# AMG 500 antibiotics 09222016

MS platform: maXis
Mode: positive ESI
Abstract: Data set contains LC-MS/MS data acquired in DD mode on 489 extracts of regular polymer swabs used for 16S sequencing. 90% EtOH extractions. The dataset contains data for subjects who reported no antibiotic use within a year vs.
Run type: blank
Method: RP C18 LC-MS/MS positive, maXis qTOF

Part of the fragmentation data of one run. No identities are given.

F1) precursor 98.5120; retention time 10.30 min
mz | RA
79.0168 | 3
86.0065 | 7
87.0039 | 84
87.0823 | 3
88.0047 | 9
88.0238 | 13
90.9478 | 13
95.0115 | 5
96.0087 | 100
97.0099 | 46

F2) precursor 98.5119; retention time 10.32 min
mz | RA
87.0038 | 80
88.0066 | 7
88.0229 | 8
90.9457 | 6
92.9574 | 3
95.0115 | 4
96.0092 | 100
97.0108 | 18

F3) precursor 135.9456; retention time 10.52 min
mz | RA
90.9489 | 42
97.0064 | 31
99.9782 | 26
107.9524 | 30
108.9573 | 62
113.0418 | 53
115.9618 | 23
116.9824 | 27
121.0320 | 24
123.9457 | 34
125.0338 | 34
125.9573 | 19
135.9462 | 100

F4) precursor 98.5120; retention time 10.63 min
mz | RA
86.0053 | 6
87.0038 | 84
88.0021 | 4
90.9452 | 8
91.9460 | 3
93.9196 | 3
94.0270 | 4
95.0116 | 4
96.0089 | 100
97.0087 | 5

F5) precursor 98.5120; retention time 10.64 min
mz | RA
78.0023 | 4
86.0072 | 14
87.0036 | 81
92.0972 | 4
94.9896 | 4
95.0131 | 9
96.0099 | 100
97.0103 | 4

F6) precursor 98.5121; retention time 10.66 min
mz | RA
77.9986 | 6
86.0043 | 5
87.0048 | 86
88.0252 | 5
90.9474 | 4
96.0095 | 100
97.0089 | 10

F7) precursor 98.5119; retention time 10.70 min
mz | RA
86.0079 | 13
87.0042 | 100
87.0993 | 4
88.0236 | 4
90.9475 | 9
95.0110 | 5
95.9429 | 5
96.0085 | 100
97.0090 | 4

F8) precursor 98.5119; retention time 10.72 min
mz | RA
74.9522 | 3
77.9978 | 6
79.0177 | 4
86.0067 | 8
87.0028 | 74
88.0047 | 3
90.9472 | 5
95.0184 | 6
95.8729 | 5
96.0087 | 100

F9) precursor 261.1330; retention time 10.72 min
mz | RA
92.9394 | 4
117.9727 | 11
132.9599 | 7
195.9911 | 9
213.9614 | 5
226.8931 | 5
237.9123 | 6
237.9472 | 3
255.9124 | 16
259.1156 | 8
261.1310 | 100

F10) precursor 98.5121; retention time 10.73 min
mz | RA
79.0168 | 3
86.0075 | 9
87.0043 | 78
88.0223 | 6
90.9493 | 5
95.0118 | 5
96.0095 | 100
96.0764 | 5
96.9966 | 4
97.0099 | 5

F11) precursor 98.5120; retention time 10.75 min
mz | RA
86.0067 | 4
87.0037 | 63
87.0670 | 4
88.0274 | 5
95.0129 | 4
96.0089 | 100

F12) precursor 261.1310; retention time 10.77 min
mz | RA
82.0697 | 6
113.9597 | 8
139.9749 | 5
149.9793 | 4
157.9676 | 5
172.0819 | 7
214.9294 | 8
219.0437 | 10
222.8515 | 5
226.8967 | 9
236.8480 | 5
237.0024 | 9
237.9474 | 8
241.8618 | 9
251.8856 | 5
253.8866 | 3
255.9152 | 12
259.1183 | 30
261.1307 | 100

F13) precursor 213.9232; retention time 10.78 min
mz | RA
90.0622 | 22
90.9059 | 15
96.0563 | 19
102.9681 | 17
127.9977 | 17
132.9027 | 14
139.1092 | 19
143.9955 | 14
149.9425 | 39
151.9485 | 16
161.9079 | 15
162.0077 | 21
167.9230 | 22
168.9756 | 15
172.8723 | 13
173.9550 | 14
179.9155 | 21
180.9201 | 27
183.9252 | 14
187.9395 | 13
190.9639 | 17
192.9557 | 15
195.1241 | 16
196.9092 | 19
201.9260 | 29
203.9343 | 36
204.9427 | 15
213.9213 | 100

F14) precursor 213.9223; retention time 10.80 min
mz | RA
98.1051 | 30
131.9265 | 30
142.9628 | 39
143.9975 | 61
144.9838 | 48
149.9151 | 22
149.9361 | 17
150.9158 | 22
155.9729 | 21
160.9819 | 39
162.0080 | 27
168.9221 | 37
169.9349 | 50
180.0169 | 17
181.0035 | 19
186.9294 | 39
190.9942 | 10
195.9164 | 23
197.8955 | 32
197.9350 | 39
201.9230 | 45
204.9439 | 27
210.9290 | 24
213.9235 | 100

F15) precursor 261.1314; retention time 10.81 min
mz | RA
98.9749 | 8
149.0405 | 5
150.8350 | 3
161.8894 | 7
177.8648 | 8
181.1209 | 6
213.9744 | 6
226.9219 | 7
237.0034 | 9
237.9054 | 15
237.9500 | 13
249.9042 | 8
254.9526 | 10
259.1073 | 7
261.1302 | 100

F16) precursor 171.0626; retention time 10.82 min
mz | RA
84.9595 | 12
89.9393 | 26
90.9031 | 8
97.9736 | 8
111.0787 | 21
113.9657 | 9
114.9769 | 9
120.9588 | 9
125.9620 | 18
129.9354 | 13
130.0078 | 35
130.9662 | 24
131.9742 | 27
139.9731 | 12
144.9773 | 14
146.9621 | 21
147.1556 | 4
148.0164 | 10
148.9783 | 100
150.0126 | 17
155.9733 | 7
158.9583 | 6
159.9639 | 15
167.9669 | 31
171.0631 | 97

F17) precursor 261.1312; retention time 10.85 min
mz | RA
83.9286 | 12
149.9720 | 17
167.0852 | 9
179.9822 | 8
181.9180 | 4
198.8905 | 7
199.1722 | 5
200.9830 | 12
203.9767 | 8
204.9010 | 10
209.0651 | 4
214.1140 | 9
214.9366 | 9
221.9032 | 6
237.9507 | 10
249.9010 | 8
257.0514 | 9
259.1107 | 9
261.1336 | 100

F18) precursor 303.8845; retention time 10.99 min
mz | RA
127.8651 | 21
169.0073 | 21
173.8712 | 21
177.8637 | 38
179.8764 | 18
198.8974 | 57
208.8862 | 20
212.9533 | 15
213.9124 | 18
214.9060 | 17
215.9023 | 42
219.9632 | 17
225.1454 | 16
226.8946 | 100
239.8923 | 16
241.8813 | 24
251.8708 | 16
253.8804 | 82
254.8948 | 24
263.9048 | 41
264.8977 | 17
271.8938 | 17
276.8964 | 49
280.8686 | 51
281.8727 | 28
281.9056 | 18
282.1438 | 15
298.8824 | 20

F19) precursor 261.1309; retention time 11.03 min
mz | RA
156.9834 | 5
170.9375 | 5
188.8649 | 4
200.2007 | 6
201.0017 | 4
213.0239 | 4
214.0822 | 3
214.9385 | 7
219.0204 | 6
219.9398 | 5
228.9162 | 3
255.9172 | 10
259.1095 | 12
261.1306 | 100

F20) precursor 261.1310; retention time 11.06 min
mz | RA
119.9428 | 5
180.8893 | 4
180.9128 | 3
200.1759 | 4
204.8538 | 5
211.2025 | 5
214.9303 | 4
215.9915 | 5
225.8905 | 4
231.9256 | 3
237.8835 | 6
237.9113 | 11
237.9593 | 6
255.9260 | 6
259.1210 | 6
261.1323 | 100

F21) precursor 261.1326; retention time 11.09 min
mz | RA
90.9493 | 6
111.8737 | 5
124.0863 | 6
131.9737 | 5
132.9536 | 4
158.9948 | 5
185.9956 | 4
196.9125 | 5
208.9340 | 5
213.9912 | 5
215.9108 | 3
226.8889 | 4
236.9463 | 5
237.9454 | 2
239.9737 | 4
244.0937 | 3
255.9191 | 4
259.1164 | 9
261.1310 | 100

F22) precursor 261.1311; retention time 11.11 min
mz | RA
120.0800 | 4
139.0434 | 4
144.0389 | 4
168.9269 | 6
183.1044 | 7
196.9187 | 11
197.1276 | 7
215.9319 | 6
221.8898 | 6
231.9127 | 6
245.8989 | 6
249.9111 | 4
259.1139 | 11
261.1317 | 100

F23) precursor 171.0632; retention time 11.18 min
mz | RA
84.9574 | 7
113.9686 | 19
117.9702 | 15
125.9613 | 11
126.9588 | 12
129.9312 | 9
130.9645 | 7
147.9417 | 9
148.0193 | 5
148.9569 | 9
148.9760 | 10
149.9354 | 11
165.9798 | 11
171.0614 | 100

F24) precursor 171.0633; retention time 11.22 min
mz | RA
110.9110 | 9
111.0770 | 8
112.9574 | 7
125.9580 | 8
128.9695 | 5
129.9346 | 9
130.9655 | 7
146.9619 | 6
146.9860 | 10
148.0156 | 28
148.9779 | 19
149.9430 | 9
150.0035 | 5
164.9842 | 10
167.9658 | 10
171.0618 | 100

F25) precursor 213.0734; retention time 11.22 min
mz | RA
89.0593 | 11
90.9025 | 30
100.9453 | 18
108.9151 | 20
116.9693 | 15
131.9334 | 45
136.0066 | 13
138.9580 | 9
149.9418 | 99
152.0312 | 10
152.9316 | 10
153.9553 | 16
155.9736 | 13
167.9139 | 12
167.9481 | 22
170.9615 | 13
170.9814 | 16
172.9547 | 24
173.9658 | 9
189.9331 | 23
190.0075 | 20
191.0046 | 13
195.1194 | 22
197.9405 | 18
197.9644 | 19
199.0979 | 22
208.9455 | 17
213.0748 | 100

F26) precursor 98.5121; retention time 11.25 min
mz | RA
78.0008 | 5
86.0054 | 9
87.0036 | 100
87.0483 | 5
95.0065 | 5
96.0095 | 95
96.9552 | 4

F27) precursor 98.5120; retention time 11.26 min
mz | RA
78.0001 | 3
86.0057 | 4
87.0039 | 100
87.0673 | 5
90.9479 | 4
95.0122 | 10
96.0092 | 99

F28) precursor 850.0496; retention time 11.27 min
mz | RA
98.1058 | 4
137.0936 | 4
148.9583 | 4
155.9867 | 4
175.9912 | 4
182.9749 | 5
212.9174 | 6
218.9698 | 4
226.1547 | 4
235.9853 | 4
243.9440 | 6
245.9373 | 10
254.9771 | 4
264.9352 | 4
328.9654 | 4
390.2176 | 4
449.9585 | 4
543.9551 | 5
563.9571 | 8
630.6686 | 4
655.9650 | 5
675.9850 | 15
693.9865 | 7
723.8361 | 6
790.1603 | 4
807.9951 | 100
809.0168 | 16
850.0485 | 14

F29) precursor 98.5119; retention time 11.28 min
mz | RA
86.0055 | 4
86.9820 | 4
87.0041 | 99
87.0883 | 4
95.9866 | 3
96.0084 | 100
96.0815 | 5

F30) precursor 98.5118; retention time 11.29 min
mz | RA
78.0005 | 7
87.0044 | 63
95.0089 | 4
96.0090 | 100
97.0105 | 4

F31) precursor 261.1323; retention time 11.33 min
mz | RA
81.0710 | 5
113.0204 | 3
128.9467 | 4
138.9883 | 3
172.9917 | 5
182.9109 | 4
188.9277 | 3
205.0207 | 4
220.8731 | 3
231.9102 | 7
236.8765 | 3
237.9495 | 9
259.1200 | 4
261.1328 | 100

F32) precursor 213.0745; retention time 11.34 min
mz | RA
108.9196 | 16
125.9845 | 10
131.9290 | 11
135.1171 | 18
145.0022 | 12
145.0585 | 5
149.9405 | 35
150.9807 | 13
151.0910 | 11
188.9197 | 12
195.1184 | 17
203.9339 | 10
210.9345 | 18
213.0715 | 100

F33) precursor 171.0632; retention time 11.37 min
mz | RA
90.9474 | 4
106.9211 | 5
130.0057 | 6
130.9656 | 10
134.9715 | 6
148.0186 | 6
148.9786 | 19
154.9889 | 3
167.9455 | 3
167.9687 | 7
171.0636 | 100

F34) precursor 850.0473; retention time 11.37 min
mz | RA
95.0828 | 5
128.0619 | 4
166.9564 | 3
182.9694 | 3
217.0596 | 3
245.9373 | 11
246.9222 | 6
249.8931 | 3
250.9161 | 4
272.0043 | 3
299.2501 | 4
299.9315 | 6
313.2736 | 4
409.0107 | 5
409.9009 | 4
431.9304 | 3
462.9807 | 3
524.9617 | 3
543.9744 | 5
563.9844 | 5
655.9690 | 4
675.9885 | 6
676.9839 | 4
808.0006 | 100
808.9976 | 11
817.4754 | 4
850.0462 | 7

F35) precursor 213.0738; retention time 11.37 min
mz | RA
89.0583 | 47
131.9304 | 52
167.9508 | 48
184.9242 | 13
195.1241 | 29
213.0742 | 100

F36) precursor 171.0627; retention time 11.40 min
mz | RA
109.1010 | 7
110.0651 | 6
113.9624 | 7
125.9618 | 10
128.9606 | 6
137.9863 | 7
144.1427 | 9
146.9644 | 5
148.9721 | 5
149.9423 | 8
171.0632 | 100

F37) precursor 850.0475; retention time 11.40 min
mz | RA
151.0364 | 6
169.9467 | 5
175.0122 | 8
175.9843 | 6
177.0175 | 6
189.8842 | 8
213.9491 | 5
226.9935 | 6
243.9451 | 14
245.9373 | 15
246.9201 | 7
256.9706 | 16
331.7703 | 5
336.9346 | 6
371.8808 | 6
431.9465 | 12
436.9572 | 6
635.9656 | 5
675.9789 | 18
694.0064 | 6
766.1387 | 6
789.0912 | 7
806.1425 | 5
807.9212 | 5
808.0027 | 100
809.0064 | 17
810.0046 | 9
850.0465 | 9

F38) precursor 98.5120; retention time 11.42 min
mz | RA
77.9973 | 19
87.0027 | 71
96.0091 | 100

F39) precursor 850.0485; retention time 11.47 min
mz | RA
162.0708 | 4
173.0154 | 3
185.9567 | 5
212.9154 | 5
236.9637 | 5
245.0403 | 4
245.9338 | 5
246.9236 | 8
247.0495 | 5
258.9675 | 4
281.0473 | 4
299.9276 | 6
319.9493 | 3
451.9461 | 4
523.9512 | 6
524.6623 | 4
583.9832 | 9
584.9085 | 3
613.3403 | 4
655.9742 | 4
668.3485 | 3
676.0003 | 13
676.9938 | 6
695.9846 | 6
757.2449 | 3
807.9988 | 100
808.9976 | 8
850.0445 | 16

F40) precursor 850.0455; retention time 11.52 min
mz | RA
175.9879 | 6
209.9359 | 4
212.9211 | 5
229.9245 | 4
236.9616 | 5
238.9622 | 3
245.9406 | 8
247.9381 | 7
250.9133 | 3
255.9500 | 4
295.0850 | 4
299.9251 | 8
317.9556 | 3
319.9328 | 4
359.9514 | 4
515.3292 | 4
523.9725 | 4
563.9801 | 4
583.9681 | 4
675.9854 | 13
676.9853 | 3
739.7251 | 4
740.6634 | 4
807.9991 | 100
809.0024 | 12
810.0107 | 4
847.0388 | 4
850.0422 | 8

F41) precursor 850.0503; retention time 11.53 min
mz | RA
157.0674 | 5
171.9948 | 5
175.9918 | 10
215.1785 | 6
236.9626 | 7
245.9398 | 19
246.9196 | 5
248.9203 | 7
254.9748 | 5
268.8557 | 6
328.9655 | 4
348.9693 | 6
359.9618 | 5
369.1463 | 5
391.9309 | 6
429.9362 | 5
461.0033 | 5
523.9643 | 5
543.9700 | 11
563.9624 | 5
583.9930 | 5
655.9791 | 9
675.9756 | 16
807.9978 | 100
809.0073 | 19
810.0009 | 6
813.1007 | 4
850.0515 | 16

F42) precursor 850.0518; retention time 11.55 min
mz | RA
92.0317 | 4
155.0872 | 3
162.9277 | 3
165.9460 | 5
183.9562 | 4
185.1485 | 3
216.9589 | 3
234.9589 | 3
245.0085 | 3
245.9387 | 19
246.9185 | 4
248.9232 | 5
254.9695 | 5
275.1853 | 3
317.9311 | 4
320.9116 | 3
365.7704 | 4
444.9854 | 4
471.9626 | 3
543.9627 | 5
635.9919 | 3
651.4324 | 4
655.9659 | 5
675.9745 | 7
693.9843 | 4
718.8751 | 5
807.9942 | 100
808.9904 | 13

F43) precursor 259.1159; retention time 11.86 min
mz | RA
138.0345 | 7
233.8755 | 3
234.9026 | 3
240.2665 | 7
257.0939 | 3
257.3031 | 6
259.1161 | 100

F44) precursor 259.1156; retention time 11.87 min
mz | RA
129.0687 | 11
201.1882 | 9
205.8718 | 9
240.2711 | 9
257.2674 | 6
259.1133 | 100

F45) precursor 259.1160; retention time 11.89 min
mz | RA
224.1739 | 10
240.2710 | 10
252.8986 | 8
257.2566 | 6
259.1159 | 100

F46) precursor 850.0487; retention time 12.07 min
mz | RA
87.0425 | 4
117.0909 | 3
245.9391 | 6
246.9238 | 3
248.9215 | 4
299.9266 | 3
339.9378 | 4
563.9689 | 4
675.9794 | 10
807.9975 | 100
809.0048 | 17
850.0507 | 14

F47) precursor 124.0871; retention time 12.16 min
mz | RA
123.0892 | 5
124.0361 | 11
124.0872 | 100

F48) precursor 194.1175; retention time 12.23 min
mz | RA
103.9554 | 8
133.0908 | 11
135.0457 | 38
155.9731 | 7
170.9360 | 5
175.1260 | 8
176.0651 | 8
194.1195 | 100

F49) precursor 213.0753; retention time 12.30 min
mz | RA
81.0706 | 22
131.0236 | 14
149.9518 | 5
178.9227 | 7
195.1255 | 36
195.1879 | 9
208.8795 | 6
213.0790 | 100

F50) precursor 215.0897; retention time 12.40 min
mz | RA
85.0656 | 4
90.9005 | 2
162.0505 | 3
215.0893 | 100

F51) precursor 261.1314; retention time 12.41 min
mz | RA
81.0684 | 4
166.9548 | 5
213.9713 | 5
225.8825 | 6
259.1099 | 6
261.1334 | 100
